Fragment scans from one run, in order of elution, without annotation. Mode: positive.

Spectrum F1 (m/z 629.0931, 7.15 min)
629.093 (100%); 597.311 (11%); 447.301 (14%); 328.168 (14%); 261.136 (11%); 247.041 (9%); 233.173 (10%); 233.129 (8%); 213.118 (9%); 203.093 (17%); 193.770 (19%); 175.130 (28%); 175.091 (9%); 175.067 (9%); 174.067 (9%); 137.103 (10%); 117.086 (29%); 108.080 (15%)

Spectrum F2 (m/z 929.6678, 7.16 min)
929.672 (100%); 927.197 (23%); 926.699 (40%); 854.570 (26%); 853.584 (27%); 795.547 (33%); 737.501 (57%); 679.460 (33%); 621.424 (53%); 563.389 (18%); 505.336 (22%); 331.208 (21%); 284.195 (21%); 233.175 (68%); 215.143 (28%); 186.121 (28%); 117.086 (20%); 87.038 (18%)

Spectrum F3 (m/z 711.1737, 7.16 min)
679.443 (21%); 621.416 (17%); 447.290 (20%); 367.140 (23%); 366.140 (84%); 365.137 (100%); 349.261 (32%); 291.211 (21%); 273.186 (20%); 253.845 (16%); 233.176 (29%); 224.169 (17%); 215.150 (27%); 175.126 (52%); 137.102 (40%); 117.085 (43%); 115.070 (37%); 108.080 (42%)

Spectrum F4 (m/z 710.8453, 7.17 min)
707.586 (12%); 563.388 (8%); 505.332 (7%); 389.254 (7%); 366.139 (33%); 365.136 (100%); 233.172 (16%); 224.169 (8%); 215.154 (10%); 204.145 (8%); 195.150 (11%); 186.124 (8%); 175.130 (10%); 166.125 (22%); 137.103 (22%); 117.086 (25%); 115.070 (14%); 108.083 (12%)

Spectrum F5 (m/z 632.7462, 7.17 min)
632.742 (50%); 630.428 (12%); 630.107 (14%); 629.803 (15%); 629.740 (16%); 629.429 (100%); 629.089 (59%); 628.774 (17%); 621.421 (30%); 563.374 (14%); 555.165 (10%); 522.767 (10%); 365.149 (14%); 337.102 (10%); 291.217 (27%); 117.084 (16%); 115.071 (18%); 99.074 (14%)

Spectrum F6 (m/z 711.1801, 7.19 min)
709.560 (13%); 621.417 (15%); 563.378 (15%); 447.291 (22%); 389.252 (13%); 371.242 (24%); 366.140 (60%); 365.135 (100%); 337.106 (13%); 233.174 (32%); 186.121 (20%); 175.130 (43%); 166.126 (32%); 137.101 (29%); 117.086 (41%); 108.079 (36%); 101.090 (17%); 87.037 (13%)

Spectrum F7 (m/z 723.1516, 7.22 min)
721.587 (24%); 721.224 (29%); 718.516 (23%); 664.450 (19%); 663.455 (100%); 583.382 (20%); 551.328 (28%); 525.334 (19%); 505.340 (21%); 233.172 (34%); 215.162 (19%); 213.118 (21%); 175.130 (19%); 166.121 (39%); 155.076 (19%); 137.111 (21%); 117.089 (46%); 99.072 (35%)

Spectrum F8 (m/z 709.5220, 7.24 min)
447.298 (6%); 389.250 (7%); 366.140 (29%); 365.134 (100%); 302.204 (5%); 254.176 (5%); 233.174 (12%); 215.147 (7%); 195.805 (5%); 186.122 (9%); 175.129 (12%); 166.124 (6%); 137.103 (6%); 117.085 (12%); 115.073 (5%); 108.081 (7%); 99.075 (6%); 87.036 (6%)

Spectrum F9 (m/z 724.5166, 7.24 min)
722.602 (42%); 664.448 (55%); 663.460 (84%); 608.394 (39%); 607.394 (100%); 497.316 (34%); 444.262 (35%); 371.243 (34%); 234.180 (47%); 233.172 (33%); 233.131 (42%); 193.773 (46%); 175.127 (50%); 175.087 (49%); 117.086 (91%); 108.081 (65%); 101.088 (36%); 87.039 (46%)

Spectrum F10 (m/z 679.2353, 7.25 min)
554.312 (1%); 535.658 (1%); 372.879 (1%); 369.121 (2%); 368.150 (2%); 367.138 (6%); 366.679 (2%); 366.142 (26%); 365.136 (100%); 365.074 (1%); 339.111 (5%); 338.107 (11%); 337.104 (61%); 335.179 (2%); 290.884 (2%); 219.155 (1%); 172.103 (1%); 136.993 (2%)

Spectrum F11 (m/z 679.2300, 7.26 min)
677.495 (1%); 675.529 (1%); 675.440 (1%); 663.738 (1%); 542.956 (1%); 517.019 (1%); 427.282 (1%); 367.137 (5%); 366.138 (26%); 365.337 (1%); 365.135 (100%); 338.107 (10%); 337.103 (54%); 333.266 (2%); 255.232 (1%); 223.066 (1%); 175.129 (2%); 81.064 (1%)

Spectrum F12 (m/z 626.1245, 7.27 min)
624.036 (20%); 623.031 (100%); 622.030 (16%); 559.019 (1%); 541.007 (4%); 539.999 (3%); 478.999 (1%); 393.973 (1%); 233.171 (2%); 175.130 (2%); 166.128 (2%); 157.118 (1%); 137.103 (1%); 117.087 (2%); 108.080 (2%); 99.075 (2%)

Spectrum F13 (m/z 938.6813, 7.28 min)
378.279 (16%); 349.256 (32%); 320.241 (26%); 291.218 (20%); 273.199 (16%); 262.193 (30%); 233.171 (100%); 224.169 (17%); 215.161 (17%); 204.155 (28%); 175.131 (96%); 166.124 (41%); 159.140 (19%); 157.118 (20%); 117.086 (82%); 108.080 (26%); 101.088 (20%); 87.036 (39%)

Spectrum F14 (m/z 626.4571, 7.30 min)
624.034 (29%); 623.031 (100%); 622.027 (5%); 559.024 (2%); 541.009 (4%); 291.214 (2%); 289.945 (1%); 234.175 (2%); 233.175 (4%); 175.129 (6%); 166.123 (2%); 146.105 (2%); 137.103 (2%); 117.087 (11%); 115.070 (3%); 108.080 (4%); 99.074 (2%); 87.035 (2%)

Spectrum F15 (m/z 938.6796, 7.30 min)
715.526 (20%); 657.479 (19%); 600.445 (15%); 483.350 (16%); 350.267 (19%); 349.256 (21%); 291.216 (70%); 262.188 (22%); 234.180 (16%); 233.175 (100%); 204.150 (23%); 175.133 (60%); 166.129 (19%); 159.135 (30%); 157.119 (29%); 117.087 (60%); 108.080 (16%); 99.073 (21%)

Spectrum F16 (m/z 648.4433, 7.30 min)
648.441 (13%); 505.341 (1%); 429.302 (1%); 425.305 (1%); 339.111 (2%); 338.107 (8%); 337.104 (100%); 329.179 (1%); 301.151 (1%); 291.164 (1%); 233.174 (3%); 175.132 (1%); 137.103 (1%)

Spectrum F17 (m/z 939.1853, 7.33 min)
541.391 (18%); 349.263 (23%); 320.237 (47%); 291.218 (43%); 262.194 (47%); 233.173 (93%); 224.166 (19%); 204.150 (23%); 195.145 (20%); 175.130 (100%); 166.123 (25%); 157.117 (43%); 137.103 (18%); 117.086 (68%); 115.070 (23%); 108.082 (40%); 101.090 (30%); 99.076 (44%)

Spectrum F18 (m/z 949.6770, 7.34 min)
912.627 (34%); 737.503 (41%); 680.471 (30%); 679.460 (77%); 621.433 (49%); 563.376 (43%); 505.334 (37%); 447.297 (55%); 331.225 (45%); 302.206 (100%); 291.219 (42%); 244.163 (65%); 215.141 (30%); 175.133 (48%); 157.113 (38%); 117.087 (60%); 101.092 (47%); 99.075 (40%)

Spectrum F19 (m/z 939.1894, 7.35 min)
407.301 (28%); 320.236 (47%); 291.219 (48%); 262.194 (64%); 234.177 (22%); 233.174 (100%); 204.148 (32%); 175.130 (87%); 173.111 (22%); 159.134 (29%); 157.120 (74%); 137.101 (31%); 117.086 (89%); 115.070 (50%); 108.083 (35%); 101.089 (40%); 99.073 (39%); 87.038 (51%)

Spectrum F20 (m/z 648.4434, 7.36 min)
648.438 (36%); 646.780 (2%); 458.812 (2%); 380.252 (3%); 368.277 (2%); 338.107 (19%); 337.104 (100%); 319.168 (2%); 273.174 (2%); 233.790 (2%); 233.182 (2%); 175.134 (5%); 157.114 (2%); 137.101 (3%); 117.086 (9%); 115.068 (4%); 108.085 (2%); 99.074 (3%)

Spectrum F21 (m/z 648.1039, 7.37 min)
648.105 (33%); 622.421 (3%); 563.371 (2%); 458.795 (2%); 357.203 (2%); 338.108 (22%); 337.104 (100%); 292.218 (2%); 247.041 (3%); 244.164 (2%); 213.120 (2%); 193.768 (3%); 175.129 (8%); 175.089 (2%); 157.120 (2%); 117.086 (4%); 115.073 (2%); 108.082 (3%)

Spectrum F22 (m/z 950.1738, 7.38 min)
853.574 (44%); 796.538 (35%); 795.544 (51%); 737.501 (58%); 679.456 (35%); 621.420 (100%); 563.388 (74%); 505.332 (51%); 447.294 (59%); 389.259 (48%); 273.185 (95%); 244.161 (35%); 233.176 (34%); 215.143 (49%); 175.129 (65%); 117.085 (48%); 99.075 (37%); 87.037 (37%)

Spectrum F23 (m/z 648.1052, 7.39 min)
648.104 (44%); 621.420 (6%); 589.370 (2%); 496.832 (3%); 380.251 (2%); 379.156 (2%); 371.242 (2%); 338.106 (19%); 337.104 (100%); 247.047 (2%); 234.151 (2%); 203.092 (3%); 175.131 (6%); 137.104 (2%); 117.087 (10%); 108.079 (2%); 99.076 (2%); 87.035 (4%)

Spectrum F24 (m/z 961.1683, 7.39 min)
961.166 (100%); 959.651 (3%); 959.185 (2%); 958.697 (6%); 958.197 (4%); 956.643 (2%); 955.817 (1%); 737.492 (2%); 679.470 (3%); 621.429 (2%); 563.389 (2%); 561.371 (1%); 505.331 (1%); 447.270 (1%); 389.271 (2%); 387.237 (2%); 337.111 (2%); 283.276 (2%)

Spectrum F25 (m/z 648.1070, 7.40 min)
648.104 (26%); 621.418 (1%); 619.399 (1%); 338.108 (10%); 337.104 (100%); 249.054 (1%); 233.170 (2%); 213.117 (1%); 204.092 (1%); 175.129 (3%); 166.126 (2%); 157.122 (1%); 137.102 (2%); 117.084 (3%); 108.080 (2%); 101.091 (1%); 99.074 (2%); 87.039 (2%)

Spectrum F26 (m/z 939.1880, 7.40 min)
483.344 (24%); 407.294 (21%); 349.258 (45%); 320.235 (32%); 291.214 (64%); 262.193 (27%); 233.171 (69%); 204.153 (40%); 175.130 (100%); 166.125 (23%); 157.117 (31%); 137.102 (24%); 117.086 (58%); 115.071 (33%); 108.078 (23%); 101.091 (25%); 99.074 (49%); 87.038 (40%)

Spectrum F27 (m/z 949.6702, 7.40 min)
853.590 (40%); 795.535 (41%); 738.499 (33%); 737.500 (51%); 679.457 (74%); 621.409 (34%); 563.375 (46%); 505.357 (36%); 389.256 (38%); 360.249 (49%); 331.728 (40%); 302.711 (33%); 302.206 (42%); 273.187 (100%); 244.164 (46%); 215.143 (65%); 186.120 (52%); 175.129 (44%)

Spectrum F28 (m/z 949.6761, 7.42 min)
853.585 (56%); 795.543 (54%); 738.502 (47%); 737.498 (67%); 679.463 (53%); 621.422 (61%); 563.377 (69%); 505.332 (52%); 447.299 (71%); 360.248 (48%); 273.185 (87%); 244.166 (51%); 215.142 (54%); 186.121 (73%); 175.130 (60%); 157.120 (50%); 157.099 (38%); 117.085 (100%)

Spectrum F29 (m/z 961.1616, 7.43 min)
961.166 (100%); 959.199 (3%); 958.688 (4%); 958.178 (2%); 957.730 (1%); 795.539 (1%); 687.199 (1%); 679.454 (3%); 601.916 (1%); 540.195 (1%); 337.102 (3%); 329.190 (1%); 291.220 (1%); 255.048 (1%); 227.122 (1%); 130.936 (1%); 115.077 (1%); 87.041 (1%)

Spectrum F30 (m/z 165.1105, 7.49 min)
165.110 (100%); 163.123 (6%); 161.068 (4%); 148.083 (26%); 147.084 (3%); 145.945 (4%); 125.074 (3%); 124.085 (13%); 123.086 (8%); 120.959 (4%); 110.064 (3%); 107.053 (3%); 83.055 (14%)

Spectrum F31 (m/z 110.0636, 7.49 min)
110.066 (100%); 97.002 (5%); 83.051 (6%)

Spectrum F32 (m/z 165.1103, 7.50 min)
165.110 (100%); 148.080 (19%); 147.106 (5%); 137.107 (7%); 136.088 (5%); 124.082 (11%); 123.086 (9%); 115.961 (4%); 110.079 (5%)

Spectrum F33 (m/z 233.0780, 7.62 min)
233.076 (100%); 226.956 (9%); 226.891 (6%); 209.063 (7%); 204.080 (5%); 203.860 (6%); 200.917 (6%); 194.983 (7%); 178.996 (7%); 178.923 (6%); 162.986 (6%); 162.048 (7%); 160.988 (8%); 145.942 (5%); 116.945 (5%); 113.956 (9%); 105.027 (12%); 101.929 (5%)

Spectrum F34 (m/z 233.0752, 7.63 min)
233.076 (100%); 227.954 (5%); 220.018 (5%); 219.941 (6%); 215.010 (9%); 209.062 (6%); 203.082 (7%); 197.008 (7%); 192.972 (9%); 185.931 (5%); 178.988 (6%); 170.910 (5%); 166.992 (5%); 149.929 (9%); 144.951 (6%); 105.041 (5%); 105.024 (14%); 100.986 (7%)

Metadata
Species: Homo sapiens
Instrument: maXis
Study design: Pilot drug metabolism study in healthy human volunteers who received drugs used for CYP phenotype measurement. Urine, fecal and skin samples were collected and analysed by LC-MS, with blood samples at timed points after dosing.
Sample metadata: material: skin; clinical group: healthy
Project: DrugMetabolism
MassIVE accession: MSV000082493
